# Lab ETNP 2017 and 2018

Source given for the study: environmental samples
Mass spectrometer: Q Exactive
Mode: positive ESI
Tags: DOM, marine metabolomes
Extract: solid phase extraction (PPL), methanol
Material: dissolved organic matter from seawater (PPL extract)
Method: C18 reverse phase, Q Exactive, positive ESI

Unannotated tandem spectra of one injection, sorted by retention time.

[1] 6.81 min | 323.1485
175.1116(14%)
203.1059(21%)
217.1221(20%)
227.1066(14%)
231.1015(14%)
231.1375(14%)
245.1173(30%)
259.1322(15%)
263.1278(27%)
277.1434(24%)
291.1220(20%)
305.1378(24%)
305.1743(18%)
323.1469(100%)

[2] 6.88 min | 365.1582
227.1066(8%)
241.1226(10%)
259.1329(8%)
269.1170(7%)
287.1277(14%)
301.1803(9%)
305.1381(11%)
319.1535(9%)
329.1378(6%)
329.1750(7%)
333.1317(10%)
347.1477(13%)
347.1854(9%)
365.1572(100%)

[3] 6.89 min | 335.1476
173.0960(5%)
211.1114(5%)
229.1235(7%)
257.1177(9%)
271.1326(5%)
271.1692(5%)
275.1278(7%)
289.1429(9%)
289.1792(5%)
299.1648(6%)
303.1225(6%)
317.1429(8%)
317.1748(8%)
335.1468(100%)

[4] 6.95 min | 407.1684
137.0599(5%)
175.0749(5%)
177.0907(5%)
269.1165(5%)
283.1320(5%)
301.1429(6%)
329.1379(7%)
343.1898(5%)
361.1628(5%)
363.1788(5%)
375.1427(8%)
389.1567(7%)
389.1979(8%)
407.1672(100%)

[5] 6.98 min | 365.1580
173.0958(7%)
227.1067(9%)
241.1218(11%)
259.1330(7%)
269.1539(7%)
287.1279(12%)
301.1436(7%)
301.1805(8%)
305.1390(8%)
319.1547(9%)
333.1327(12%)
347.1554(10%)
347.1821(10%)
365.1571(100%)

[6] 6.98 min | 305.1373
157.1011(6%)
185.0963(6%)
199.1112(9%)
217.1221(6%)
227.1066(6%)
245.0814(9%)
245.1172(10%)
245.1528(7%)
259.1324(11%)
259.1698(7%)
287.1279(10%)
287.1641(11%)
287.2776(6%)
305.1364(100%)

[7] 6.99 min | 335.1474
161.0960(4%)
187.1118(5%)
211.1118(5%)
229.1221(6%)
243.1378(5%)
257.1171(6%)
271.1328(5%)
275.1273(8%)
289.1429(8%)
289.1790(5%)
303.1225(5%)
317.1378(10%)
317.1744(10%)
335.1465(100%)

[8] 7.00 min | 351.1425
227.1066(7%)
231.1013(7%)
245.1171(7%)
259.1328(7%)
273.1125(8%)
273.1482(12%)
287.1646(8%)
291.1226(7%)
301.1432(9%)
305.1746(9%)
315.1591(9%)
319.1155(8%)
333.1692(14%)
351.1411(100%)

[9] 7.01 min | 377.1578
257.1170(4%)
267.1383(4%)
271.1328(4%)
285.1137(4%)
299.1270(6%)
313.1805(4%)
317.1375(6%)
331.1540(6%)
333.1669(4%)
345.1321(4%)
345.1677(3%)
359.1467(6%)
359.1853(5%)
377.1569(100%)

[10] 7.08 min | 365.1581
227.1058(6%)
241.1226(7%)
259.1334(7%)
287.1277(10%)
287.1635(6%)
305.1376(8%)
315.1595(6%)
319.1523(6%)
319.1916(7%)
329.1743(6%)
333.1323(9%)
347.1501(9%)
347.1848(9%)
365.1570(100%)

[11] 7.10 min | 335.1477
215.1069(6%)
229.1221(7%)
243.1378(4%)
257.1174(5%)
257.1544(6%)
271.1324(5%)
271.1699(5%)
275.1281(9%)
289.1433(9%)
289.1798(6%)
303.1223(5%)
317.1379(8%)
317.1748(10%)
335.1467(100%)

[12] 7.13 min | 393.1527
173.0962(5%)
177.0907(5%)
241.1223(4%)
255.1383(5%)
269.1531(7%)
273.1484(5%)
297.1479(5%)
311.1647(5%)
315.1588(6%)
329.1744(7%)
343.1548(6%)
361.1638(5%)
375.1805(12%)
393.1516(100%)

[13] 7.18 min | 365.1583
101.0596(8%)
175.1120(7%)
245.1179(8%)
273.1482(8%)
287.1274(8%)
301.1429(9%)
301.1799(8%)
305.1382(8%)
319.1907(10%)
329.1747(7%)
333.1328(10%)
347.1486(11%)
347.1858(15%)
365.1572(100%)

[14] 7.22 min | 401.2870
95.0487(2%)
149.0595(3%)
171.0812(2%)
227.1083(2%)
295.1326(3%)
337.1785(4%)
355.1524(2%)
355.1917(2%)
357.1660(3%)
357.2068(2%)
360.1454(3%)
383.1456(3%)
383.1840(5%)
401.2866(100%)

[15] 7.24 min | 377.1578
135.0807(5%)
239.1064(5%)
271.1323(4%)
285.1486(5%)
299.1270(7%)
313.1429(4%)
313.1800(6%)
317.1381(6%)
317.1740(5%)
341.1754(4%)
345.1311(5%)
359.1475(6%)
359.1864(9%)
377.1570(100%)

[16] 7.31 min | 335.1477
229.1220(7%)
243.1017(6%)
243.1383(6%)
257.1174(10%)
257.1530(8%)
261.1122(6%)
271.1704(7%)
275.1274(9%)
289.1429(7%)
289.1795(7%)
303.1224(8%)
317.1378(9%)
317.1747(12%)
335.1467(100%)

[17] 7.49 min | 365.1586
213.1276(7%)
217.1231(7%)
227.1066(8%)
229.1223(9%)
241.1226(8%)
245.1169(7%)
269.1544(7%)
273.1483(8%)
287.1284(8%)
287.1642(13%)
301.1799(8%)
347.1482(10%)
347.1855(9%)
365.1570(100%)

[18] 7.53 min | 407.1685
119.0859(6%)
121.1015(6%)
159.0806(6%)
283.1327(6%)
311.1628(8%)
329.1750(7%)
339.1593(6%)
343.1879(8%)
347.1496(7%)
357.1711(7%)
375.1410(7%)
375.1811(7%)
389.1953(10%)
407.1659(100%)

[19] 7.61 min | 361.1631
105.0701(4%)
241.1214(5%)
255.1386(4%)
269.1166(4%)
283.1332(8%)
283.1665(4%)
297.1468(4%)
301.1095(4%)
301.1432(8%)
315.1582(6%)
315.1955(5%)
343.1536(10%)
343.1907(5%)
361.1623(100%)

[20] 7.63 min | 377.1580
135.0793(4%)
285.1481(7%)
299.1282(6%)
299.1636(9%)
317.1386(5%)
317.1731(5%)
327.1592(5%)
331.1538(5%)
341.1755(5%)
345.1328(8%)
345.1697(5%)
359.1483(8%)
359.1847(7%)
377.1566(100%)

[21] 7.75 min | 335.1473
187.1120(7%)
201.1275(7%)
215.1068(7%)
229.1220(7%)
243.1010(6%)
257.1172(7%)
257.1539(7%)
271.1690(6%)
275.1282(8%)
275.1649(7%)
289.1795(7%)
317.1374(7%)
317.1749(13%)
335.1466(100%)

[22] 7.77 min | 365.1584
259.1331(8%)
269.1534(8%)
273.1127(8%)
287.1270(9%)
287.1638(16%)
305.1386(10%)
305.1757(9%)
315.1597(9%)
329.1761(10%)
333.1313(14%)
333.1695(9%)
347.1479(9%)
347.1849(9%)
365.1570(100%)

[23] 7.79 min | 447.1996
78.9590(4%)
95.0852(6%)
133.1011(6%)
143.0853(7%)
163.0756(5%)
173.0947(5%)
175.0760(5%)
189.0175(4%)
201.1279(4%)
401.1972(7%)
429.1898(10%)
447.2059(100%)

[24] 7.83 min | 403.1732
95.0854(5%)
173.0959(5%)
241.1231(4%)
283.1325(4%)
297.1845(4%)
325.1436(5%)
343.1513(4%)
343.1893(4%)
357.2069(4%)
359.1827(4%)
371.1478(6%)
385.1621(6%)
385.2028(6%)
403.1726(100%)

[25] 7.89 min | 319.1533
199.1114(9%)
213.0911(7%)
213.1275(8%)
241.1221(7%)
245.1175(9%)
259.0967(7%)
259.1334(12%)
273.1478(9%)
273.1843(9%)
287.0918(10%)
287.1281(9%)
301.1436(11%)
301.1793(11%)
319.1520(100%)

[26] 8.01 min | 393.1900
149.0234(13%)
150.0272(10%)
227.1435(10%)
241.1229(15%)
255.1387(10%)
297.1494(12%)
301.1439(10%)
315.1592(17%)
333.1690(10%)
343.1541(13%)
357.1677(11%)
361.1643(16%)
375.1803(14%)
393.1955(100%)

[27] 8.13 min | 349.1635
173.0957(7%)
243.1377(8%)
257.1530(7%)
271.1328(8%)
271.1702(8%)
275.1294(8%)
285.1835(8%)
289.1433(12%)
299.1645(9%)
303.1586(10%)
317.1375(8%)
331.1538(9%)
331.1907(10%)
349.1622(100%)

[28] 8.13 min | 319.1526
199.1113(7%)
213.1274(6%)
227.1062(5%)
227.1427(6%)
241.1221(5%)
245.1167(6%)
245.1532(7%)
259.1331(11%)
273.1478(9%)
273.1844(7%)
287.1274(10%)
301.1424(11%)
301.1798(11%)
319.1519(100%)

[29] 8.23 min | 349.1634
187.1113(7%)
211.1119(7%)
229.1220(10%)
257.1178(9%)
271.1333(10%)
271.1674(7%)
285.1861(9%)
289.1423(9%)
303.1602(8%)
303.1956(8%)
317.1379(11%)
331.1537(11%)
331.1910(11%)
349.1624(100%)

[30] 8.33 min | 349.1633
151.0752(6%)
163.1118(7%)
229.1221(9%)
239.1074(6%)
257.1165(8%)
271.1682(7%)
285.1488(6%)
285.1837(6%)
289.1431(10%)
303.1956(8%)
317.1379(9%)
331.1533(12%)
331.1899(14%)
349.1623(100%)

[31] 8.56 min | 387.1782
107.0853(7%)
121.0650(5%)
155.9440(4%)
161.0966(5%)
201.1275(5%)
212.1837(4%)
253.1585(5%)
295.2931(4%)
327.1597(7%)
342.9923(5%)
355.1551(5%)
369.1688(8%)
369.2078(8%)
387.1778(100%)

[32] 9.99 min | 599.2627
142.9385(30%)
311.1264(100%)
599.2586(16%)

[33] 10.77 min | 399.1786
142.9385(16%)
199.0730(1%)
296.2942(1%)
319.2218(3%)
399.1787(100%)

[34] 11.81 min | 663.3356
327.0776(10%)
383.1405(16%)
439.2028(25%)
495.2658(41%)
543.3868(12%)
551.3282(22%)
607.3904(14%)
663.3359(100%)

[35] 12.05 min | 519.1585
142.9385(12%)
383.1838(100%)

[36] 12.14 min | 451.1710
142.9384(13%)
383.1841(100%)

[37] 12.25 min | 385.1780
79.0419(4%)
123.0415(10%)
127.9318(4%)
137.0569(6%)
324.3256(23%)
385.1786(100%)

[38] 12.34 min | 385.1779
75.9994(3%)
123.0416(10%)
137.0575(6%)
141.8465(3%)
183.7940(3%)
208.0463(3%)
223.1827(3%)
255.1196(6%)
285.1120(4%)
324.3263(21%)
340.8786(3%)
357.6962(3%)
367.9684(4%)
385.1788(100%)

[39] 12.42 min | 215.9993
87.9770(100%)
134.0717(11%)
173.9886(68%)
175.0977(12%)
176.1058(4%)

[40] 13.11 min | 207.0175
115.9640(100%)
116.9718(8%)
133.9746(46%)
156.9906(12%)
165.9909(7%)
184.0015(15%)

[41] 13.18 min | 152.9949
88.0043(19%)
88.9524(24%)
89.0020(100%)
97.0096(8%)
98.0073(48%)
100.0143(32%)
101.0113(14%)
111.0202(7%)
111.9683(94%)
112.0179(44%)
117.9595(28%)
129.9789(47%)
135.9700(17%)
140.9755(10%)
